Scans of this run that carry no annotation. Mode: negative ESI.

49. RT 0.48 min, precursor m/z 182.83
182.83:100 138.92:12

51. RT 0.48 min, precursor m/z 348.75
224.84:100 144.91:92 142.91:90 126.91:54 222.84:42 268.83:42 266.83:29 182.83:25 172.84:22 184.82:18

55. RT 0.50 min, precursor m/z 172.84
172.84:100 170.84:49 128.89:36 126.90:22 130.89:7 155.95:7 129.90:2 157.97:1 172.92:1 101.10:1

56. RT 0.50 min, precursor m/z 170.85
170.85:100 126.90:62 155.95:10 127.96:5 123.45:4 142.98:2

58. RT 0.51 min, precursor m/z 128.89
126.91:100

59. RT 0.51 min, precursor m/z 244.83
172.84:100 126.90:25 165.02:13

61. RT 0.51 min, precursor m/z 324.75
126.91:100 174.84:31 184.82:25 228.83:20 218.83:15 172.84:14 230.83:13 220.91:12 187.03:11 222.91:10

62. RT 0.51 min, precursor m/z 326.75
126.91:100 230.83:13 222.91:11 176.01:10

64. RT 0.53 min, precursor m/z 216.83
172.84:100 174.84:6

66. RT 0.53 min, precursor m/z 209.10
153.03:100 209.10:35 154.03:25 126.91:10 166.05:10 127.00:9

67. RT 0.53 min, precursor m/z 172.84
172.84:100 128.89:26 128.52:8 129.97:4 172.76:3 173.05:3 173.08:2 108.05:2 129.29:1

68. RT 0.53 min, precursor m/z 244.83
172.84:100 126.91:26 108.98:20 174.84:19

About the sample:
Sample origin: Asparagopsis taxiformis
MS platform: Bruker timsTOF
Sampling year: 2023
Time: Spring
Material: gametophyte thalli
Sample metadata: fractiontype: F'; sample source: sample
Project: Seasonal Signatures in Asparagopsis taxiformis (Rhodophyta) Holobiont: Linking Epiphytic Microbial Communities, Metabolite Profiles, and Bioactivity
Repository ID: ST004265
